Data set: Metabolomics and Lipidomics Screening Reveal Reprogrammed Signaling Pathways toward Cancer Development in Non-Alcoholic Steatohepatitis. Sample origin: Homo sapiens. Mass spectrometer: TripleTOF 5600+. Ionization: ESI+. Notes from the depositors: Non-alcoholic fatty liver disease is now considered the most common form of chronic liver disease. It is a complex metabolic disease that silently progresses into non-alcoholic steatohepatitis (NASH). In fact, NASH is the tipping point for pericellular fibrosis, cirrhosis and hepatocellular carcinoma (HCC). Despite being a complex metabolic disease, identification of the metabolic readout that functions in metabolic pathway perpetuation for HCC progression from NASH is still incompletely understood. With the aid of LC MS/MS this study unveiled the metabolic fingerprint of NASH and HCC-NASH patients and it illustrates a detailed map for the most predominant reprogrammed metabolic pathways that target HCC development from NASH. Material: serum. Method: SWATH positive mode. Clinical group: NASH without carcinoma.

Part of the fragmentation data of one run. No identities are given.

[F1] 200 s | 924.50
219.031:51 668.683:55 688.715:37 724.460:25 752.733:52 828.247:20 847.603:27 900.817:28 904.784:21 906.267:54 907.264:100 908.248:50 913.654:29 921.996:32

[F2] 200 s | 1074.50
219.026:72 266.053:83 790.599:49 861.042:51 886.607:52 889.654:65 891.634:52 909.731:53 1001.003:56 1001.164:56 1057.100:57 1060.326:57 1061.025:100 1068.831:57

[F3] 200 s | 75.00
53.002:11 53.038:4 55.052:6 56.049:12 57.057:9 59.050:100 60.044:61 61.033:34 63.021:3 65.038:4 67.054:2 69.043:12 70.064:3 73.066:4

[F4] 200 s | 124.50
56.049:18 58.064:84 59.049:20 59.072:23 65.038:14 69.069:29 70.065:26 77.037:14 84.043:25 86.096:100 91.053:13 95.022:24 112.050:26 118.086:93

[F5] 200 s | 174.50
56.051:18 70.066:24 84.082:82 85.029:14 91.055:12 125.107:22 130.086:13 136.076:11 143.119:10 149.025:10 157.096:12 162.111:12 171.113:100 172.116:16

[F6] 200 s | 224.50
69.069:6 112.050:100 113.045:19 129.071:7 134.032:12 145.100:6 149.022:19 164.920:6 171.112:18 177.130:6 203.053:54 205.159:30 219.173:11 220.180:10

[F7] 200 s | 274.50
86.096:6 104.107:18 112.052:10 125.000:16 149.024:100 150.027:12 164.922:9 184.073:6 203.054:8 205.086:7 221.017:10 255.134:6 258.111:31 266.054:8

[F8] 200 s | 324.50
112.049:12 132.102:21 135.002:20 142.937:48 158.913:19 164.921:56 176.064:19 180.896:23 196.868:12 197.927:22 203.052:100 204.058:17 276.093:14 294.105:15

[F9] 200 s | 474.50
112.050:100 113.054:7 147.066:9 164.921:7 207.032:6 221.084:7 228.099:42 250.079:7 341.016:18 429.093:14 445.121:7 446.120:7 455.191:19 456.192:6

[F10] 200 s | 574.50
196.868:73 203.053:85 219.027:58 221.089:70 223.082:59 284.872:82 300.839:63 306.849:69 322.830:77 332.957:60 338.796:84 380.789:68 398.775:69 551.211:100

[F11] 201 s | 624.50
203.052:16 219.031:10 221.084:22 266.999:13 281.052:9 355.069:66 356.067:32 357.071:16 398.757:8 610.186:100 611.186:62 612.185:62 613.180:17 614.179:11

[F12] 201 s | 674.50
203.052:36 219.027:49 221.085:20 341.015:21 342.025:17 355.074:35 356.068:24 366.826:18 429.099:100 430.093:56 470.836:20 534.845:19 630.733:21 640.799:24
